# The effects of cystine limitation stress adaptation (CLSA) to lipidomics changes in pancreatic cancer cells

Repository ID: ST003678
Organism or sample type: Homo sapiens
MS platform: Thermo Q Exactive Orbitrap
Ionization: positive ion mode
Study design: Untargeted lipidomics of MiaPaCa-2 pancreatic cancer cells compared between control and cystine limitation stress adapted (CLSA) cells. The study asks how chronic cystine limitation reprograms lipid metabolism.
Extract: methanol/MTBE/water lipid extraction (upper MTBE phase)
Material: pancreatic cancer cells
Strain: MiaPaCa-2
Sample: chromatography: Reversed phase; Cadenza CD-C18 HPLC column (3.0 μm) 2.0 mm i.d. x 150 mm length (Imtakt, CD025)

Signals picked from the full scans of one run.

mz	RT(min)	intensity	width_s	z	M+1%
271.1541	23.87	3.4e5	37	-	-
911.8029	23.93	4.6e6	17	1	59
666.6405	23.93	1.6e6	13	-	-
870.7595	23.93	9.0e5	13	-	-
476.2860	23.93	7.3e5	69	-	-
466.2654	23.93	4.0e5	32	-	-
141.0911	23.93	3.9e5	51	-	-
674.6086	23.98	3.1e6	13	-	-
836.7016	23.98	9.6e5	17	-	-
364.2695	23.98	9.0e5	37	-	-
708.6865	23.98	6.8e5	13	1	63
349.2416	23.98	5.2e5	39	-	-
359.2624	23.98	4.5e5	17	-	-
872.6381	24.04	4.3e6	17	1	51
809.6515	24.04	2.7e6	13	-	-
846.6741	24.04	2.4e6	17	1	55
762.6373	24.04	2.3e6	17	1	43
624.5927	24.04	2.1e6	17	1	56
164.1435	24.04	6.4e5	62	-	-
352.1967	24.04	4.0e5	65	-	-
853.6516	24.04	4.0e5	27	-	-
735.7339	24.10	3.0e6	13	1	59
904.7158	24.10	2.8e6	13	1	51
856.6796	24.10	2.2e6	17	1	77
784.6221	24.10	1.8e6	13	1	44
811.6408	24.10	1.6e6	13	-	-
974.7499	24.10	1.5e6	13	-	-
827.7020	24.10	1.3e6	13	-	-
826.6688	24.10	8.8e5	20	-	-
654.6399	24.15	4.7e6	13	1	51
652.6723	24.15	4.3e6	13	-	-
668.6555	24.15	4.0e6	17	1	48
666.6873	24.15	2.9e6	13	-	-
944.7111	24.15	2.3e6	13	1	65
746.6058	24.15	1.7e6	17	1	44
563.5391	24.15	1.4e6	17	-	-
830.6625	24.15	1.1e6	20	1	58
422.2753	24.15	1.1e6	112	-	-
639.6040	24.15	1.0e6	13	-	-
626.6083	24.15	8.5e5	17	-	-
356.2433	24.15	6.6e5	112	-	-
660.6296	24.15	6.2e5	20	-	-
458.3118	24.15	5.1e5	33	-	-
393.2682	24.15	4.8e5	61	-	-
520.3123	24.15	4.6e5	69	-	-
330.1913	24.15	3.8e5	75	-	-
666.6036	24.21	5.9e6	17	1	44
750.6975	24.21	3.0e6	13	-	-
603.5327	24.21	1.7e6	17	1	54
850.6687	24.21	1.1e6	13	-	-
708.6516	24.21	1.0e6	17	-	-
722.6664	24.21	6.8e5	13	-	-
435.2788	24.21	5.6e5	55	-	-
504.3173	24.21	5.5e5	49	-	-
736.6830	24.21	5.4e5	10	-	-
196.2062	24.21	4.6e5	66	-	-
170.0663	24.21	3.8e5	92	-	-
596.5980	24.26	2.0e6	17	1	38
346.2224	24.26	1.6e6	167	-	-
392.2879	24.26	1.2e6	245	-	-
380.2282	24.26	1.1e6	65	-	-
430.3169	24.26	5.8e5	17	-	-
414.2854	24.26	5.7e5	42	-	-
374.2175	24.26	5.6e5	83	-	-
448.2549	24.26	5.0e5	52	-	-
306.2277	24.26	4.8e5	26	-	-
302.1600	24.26	4.5e5	32	-	-
255.1591	24.26	4.4e5	39	-	-
828.6839	24.32	4.7e6	10	1	41
986.7509	24.32	3.0e6	16	1	67
348.2381	24.32	1.8e6	118	-	-
364.2331	24.32	1.8e6	104	-	-
632.6346	24.32	1.8e6	10	-	-
332.2069	24.32	1.5e6	75	-	-
733.7553	24.32	1.2e6	16	-	-
216.1959	24.32	1.1e6	39	-	-
452.2495	24.32	1.1e6	49	-	-
199.1888	24.32	9.7e5	55	-	-
745.6219	24.32	9.2e5	13	-	-
272.1494	24.32	9.0e5	25	-	-
302.1963	24.32	8.6e5	103	-	-
266.1599	24.32	8.0e5	76	-	-
335.1896	24.32	8.0e5	22	-	-
379.2159	24.32	7.9e5	52	-	-
199.2170	24.32	7.7e5	39	-	-
308.2069	24.32	7.6e5	52	-	-
416.2646	24.32	7.2e5	51	-	-
143.1544	24.32	6.1e5	42	-	-
372.2383	24.32	5.9e5	49	-	-
882.6956	24.32	5.6e5	33	-	-
142.1591	24.32	5.4e5	17	-	-
172.1697	24.32	5.4e5	16	-	-
227.1279	24.32	5.1e5	20	-	-
684.6502	24.37	4.9e6	13	1	49
846.6219	24.37	3.8e6	16	1	59
318.1912	24.37	3.1e6	42	1	18
619.5277	24.37	2.6e6	13	-	-
376.2331	24.37	2.6e6	115	-	-
313.2731	24.37	2.3e6	16	-	-
383.3309	24.37	2.2e6	13	-	-
